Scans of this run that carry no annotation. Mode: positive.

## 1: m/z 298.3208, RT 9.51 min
102.090=72
105.066=62
109.101=94
110.104=78
138.119=68
143.099=96
172.913=86
278.141=72
280.306=68
282.226=100

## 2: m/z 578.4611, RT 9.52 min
103.042=60
149.130=59
218.929=72
254.284=77
279.158=67
284.294=100
363.163=74
365.226=63
413.329=77
575.323=67

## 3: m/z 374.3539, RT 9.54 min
120.057=45
132.086=29
133.062=27
133.090=31
150.014=34
150.089=100
183.093=31
184.894=27
307.156=31
313.196=32

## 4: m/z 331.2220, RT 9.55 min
95.082=76
157.094=98
172.087=76
175.108=100
250.163=76
258.146=96
264.274=78
269.156=78
275.109=96
302.192=82

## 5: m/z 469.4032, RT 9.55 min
107.089=42
116.050=40
150.116=44
161.053=36
172.115=83
182.128=39
215.121=38
413.277=40
466.534=77
467.531=100

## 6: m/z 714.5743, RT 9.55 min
226.951=42
262.249=84
318.172=33
396.350=32
504.496=34
516.481=100
517.481=80
518.491=35
549.351=52
711.520=38

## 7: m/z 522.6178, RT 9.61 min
121.099=26
232.130=19
250.142=100
251.149=21
252.872=26
293.162=22
296.148=31
464.520=35
520.306=23
520.397=22

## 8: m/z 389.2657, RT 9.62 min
119.051=84
123.041=82
125.105=69
133.973=66
147.114=71
149.020=65
179.139=100
222.983=69
291.115=76
387.203=66

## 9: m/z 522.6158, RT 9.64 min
191.105=35
232.131=39
237.119=32
250.145=100
278.143=49
296.154=45
408.273=56
519.216=35
520.367=33
520.397=67

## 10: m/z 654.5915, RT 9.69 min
117.090=100
283.156=65
288.943=74
311.016=66
365.207=72
447.277=81
466.534=77
524.819=71
582.402=70
652.554=71

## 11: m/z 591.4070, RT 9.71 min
335.216=59
418.230=55
419.238=58
531.366=72
571.483=54
588.450=60
588.505=55
589.384=100
589.434=57
589.496=63

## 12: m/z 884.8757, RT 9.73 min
226.951=12
243.941=7
305.874=5
374.235=5
420.886=6
466.532=100
467.536=47
468.537=10
469.538=6
470.466=5

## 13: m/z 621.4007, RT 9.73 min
137.096=26
158.094=29
237.146=26
313.185=31
544.390=27
619.358=27
619.397=79
619.466=30
619.501=29
621.409=100

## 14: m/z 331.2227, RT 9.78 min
123.046=89
163.136=98
176.121=100
178.105=67
198.122=82
212.122=85
229.046=75
268.256=64
315.179=82
329.201=73

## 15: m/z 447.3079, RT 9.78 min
109.066=45
113.095=42
123.043=45
149.096=50
400.208=61
419.300=42
445.247=61
445.277=88
445.328=100
445.365=68

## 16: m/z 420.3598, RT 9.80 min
114.093=38
122.055=100
137.060=43
149.024=89
158.959=48
219.143=41
235.163=43
293.129=62
320.328=44
359.258=58

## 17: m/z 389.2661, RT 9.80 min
159.039=89
163.106=100
180.154=96
229.107=83
265.140=87
279.226=91
290.140=89
326.215=96
359.187=81
387.231=94

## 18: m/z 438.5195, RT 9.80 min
111.119=52
123.044=48
134.004=59
164.921=64
195.108=48
207.060=52
243.144=51
351.189=83
371.156=56
436.266=100

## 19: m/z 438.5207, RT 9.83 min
214.257=75
265.104=67
268.296=100
273.120=63
291.127=64
309.135=62
371.161=64
374.264=59
423.165=62
436.127=58

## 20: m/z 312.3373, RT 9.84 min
100.072=74
109.101=71
112.112=74
130.081=74
137.093=78
137.129=92
184.889=74
253.144=100
255.140=86
287.092=84

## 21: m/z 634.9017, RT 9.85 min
133.088=15
158.962=35
179.092=15
226.950=100
362.927=39
390.199=15
632.311=19
632.451=26
632.491=20
633.326=17

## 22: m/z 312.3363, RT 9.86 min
97.100=100
112.050=94
116.106=91
117.060=77
119.080=98
145.065=81
158.099=83
163.111=87
230.857=87
266.289=87

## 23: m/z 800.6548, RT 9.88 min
117.090=27
226.952=53
243.946=28
307.149=25
362.924=30
443.226=28
466.532=100
472.481=22
501.324=24
519.372=31

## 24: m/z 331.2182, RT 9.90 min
91.050=82
95.091=100
116.984=76
163.075=76
174.140=84
185.127=78
261.109=88
275.178=98
276.157=90
329.212=90

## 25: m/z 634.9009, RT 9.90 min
158.960=52
185.113=21
221.114=19
226.951=100
227.951=24
294.942=22
318.083=18
362.924=21
430.913=19
631.445=19

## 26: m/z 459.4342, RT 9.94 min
165.086=66
178.868=44
184.888=66
226.941=52
259.247=53
325.200=45
326.306=47
331.196=55
457.327=54
457.397=100

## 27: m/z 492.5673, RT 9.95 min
123.123=75
147.081=65
205.119=64
242.282=69
262.207=65
270.326=65
279.111=91
489.420=100
490.307=96
490.811=69

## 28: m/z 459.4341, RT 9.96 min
123.079=44
193.089=40
251.124=26
331.262=26
353.215=25
363.236=28
399.287=32
401.228=42
457.263=25
457.396=100

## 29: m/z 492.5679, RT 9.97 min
135.111=50
251.094=56
268.299=61
270.313=57
307.243=50
489.307=69
489.384=57
490.319=100
490.354=57
490.421=68

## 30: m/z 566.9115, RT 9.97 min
110.940=15
158.962=34
226.951=100
282.309=35
283.318=20
520.583=63
521.579=21
548.568=21
563.370=39
564.372=20

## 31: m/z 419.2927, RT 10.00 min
123.114=72
173.104=67
191.179=68
193.086=86
264.199=59
293.170=63
294.176=78
359.219=89
417.291=87
417.323=100

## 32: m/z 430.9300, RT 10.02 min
158.962=100
163.082=51
226.951=49
347.132=49
365.285=47
371.248=48
373.156=58
373.203=50
429.290=61
429.335=57

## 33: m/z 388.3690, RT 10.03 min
122.032=82
123.114=72
162.940=81
199.139=100
204.111=58
207.033=58
247.134=58
331.185=63
386.211=67
386.313=60

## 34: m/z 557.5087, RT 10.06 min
132.989=45
216.919=75
226.950=68
249.101=44
303.162=50
353.201=49
554.857=84
555.370=86
555.468=100
555.886=64

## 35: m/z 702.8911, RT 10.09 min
226.951=100
294.935=14
321.236=12
362.926=15
363.931=15
480.542=15
508.133=13
699.551=16
700.468=16
700.561=16

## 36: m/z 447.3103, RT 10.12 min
165.088=59
175.045=52
175.965=58
226.944=46
286.324=53
315.137=46
389.231=71
445.242=63
445.322=100
445.366=98

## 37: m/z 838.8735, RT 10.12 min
226.948=100
302.178=38
391.248=28
393.197=28
430.912=91
466.537=38
480.553=49
494.577=28
498.895=36
566.889=62

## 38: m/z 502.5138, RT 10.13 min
123.117=41
129.111=38
143.089=45
232.902=39
248.181=48
251.210=46
499.405=77
499.442=58
500.332=39
500.523=100

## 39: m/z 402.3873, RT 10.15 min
105.068=36
132.079=35
135.079=14
144.900=14
150.091=100
155.112=15
191.058=14
195.099=13
263.104=13
316.165=13

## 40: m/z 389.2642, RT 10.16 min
150.028=85
163.108=85
166.085=91
235.143=81
264.086=81
277.146=87
294.132=83
303.151=98
331.184=100
333.170=81

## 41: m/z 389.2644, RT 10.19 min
121.062=30
149.021=29
150.070=32
184.887=32
219.101=29
307.135=35
317.849=32
332.281=37
335.183=30
387.236=100

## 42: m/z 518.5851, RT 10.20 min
291.225=48
293.154=62
299.089=50
359.000=56
455.388=47
480.512=63
515.385=49
515.457=100
516.442=63
516.564=52

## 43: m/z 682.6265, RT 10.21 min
123.113=69
226.951=49
265.146=48
381.140=40
383.156=41
494.562=38
679.464=100
680.455=66
680.581=94
680.632=41

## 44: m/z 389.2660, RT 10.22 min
110.101=78
189.086=74
208.862=79
223.102=79
261.074=76
275.113=76
285.173=76
320.159=74
387.166=83
387.228=100

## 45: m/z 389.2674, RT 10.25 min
184.981=88
194.094=65
205.151=67
303.227=73
319.121=79
331.219=100
331.261=97
332.191=70
373.226=94
387.232=97

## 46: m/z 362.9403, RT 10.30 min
123.041=31
153.060=27
158.964=84
181.079=40
226.955=43
250.044=21
320.100=22
360.224=22
361.227=69
361.271=100

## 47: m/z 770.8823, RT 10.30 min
184.076=42
226.951=61
314.177=32
362.922=100
430.918=66
481.523=33
482.535=36
494.559=64
498.905=41
767.598=58

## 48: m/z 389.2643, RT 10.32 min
89.946=96
123.046=96
179.102=98
203.097=92
223.102=100
321.152=96
343.309=92
345.278=96
387.246=96
387.286=96

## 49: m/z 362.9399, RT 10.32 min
123.116=13
138.138=12
158.963=80
202.839=13
226.951=45
344.232=13
359.871=13
361.163=13
361.222=39
361.269=100

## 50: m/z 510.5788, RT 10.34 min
254.288=20
255.284=20
256.260=26
282.314=59
283.323=21
295.979=19
492.551=24
493.556=23
508.322=20
508.545=100

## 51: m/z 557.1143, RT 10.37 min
176.140=31
216.921=27
226.955=77
352.894=30
424.664=26
553.886=27
554.380=40
555.409=33
555.429=35
555.469=100

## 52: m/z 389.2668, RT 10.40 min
123.044=69
149.026=70
150.021=70
153.084=69
154.828=91
164.083=73
229.848=69
326.653=91
377.080=78
387.285=100

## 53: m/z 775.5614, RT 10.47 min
124.094=20
226.950=44
362.923=26
363.921=28
375.283=22
422.889=24
494.566=100
495.565=42
588.498=20
772.726=21

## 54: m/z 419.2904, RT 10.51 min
171.062=48
179.118=49
191.078=71
253.108=48
291.122=60
291.147=49
359.233=56
361.237=54
417.295=92
417.329=100

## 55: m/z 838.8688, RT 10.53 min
226.950=67
294.934=18
362.926=79
413.284=21
430.908=100
432.915=22
494.565=63
495.576=34
498.899=40
836.579=27

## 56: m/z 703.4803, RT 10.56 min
226.952=100
294.934=11
362.927=30
494.564=39
495.567=12
699.513=11
700.467=11
701.426=25
701.491=13
701.566=22

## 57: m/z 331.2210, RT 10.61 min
107.073=64
119.084=100
177.087=58
185.084=57
197.128=73
268.259=62
272.199=61
273.163=66
329.178=60
329.260=56

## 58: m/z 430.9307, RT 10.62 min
158.963=61
226.951=100
227.955=9
293.148=9
319.229=9
428.945=9
429.242=14
429.256=15
429.286=22
429.326=23

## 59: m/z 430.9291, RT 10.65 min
90.979=19
125.143=17
137.129=19
158.963=100
159.966=17
161.030=18
169.053=18
226.951=26
429.309=21
429.324=26

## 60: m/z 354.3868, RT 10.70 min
102.089=62
107.003=54
111.116=72
139.073=54
158.958=58
175.035=49
186.125=49
298.308=63
336.365=100
337.358=49

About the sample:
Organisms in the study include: Acropora, Porites
MS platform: maXis
Method: maXis qTOF positive mode
Transect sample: B
Extract: 70% methanol
Setting: Vostok island
Material: coral or algae tissue disc
Data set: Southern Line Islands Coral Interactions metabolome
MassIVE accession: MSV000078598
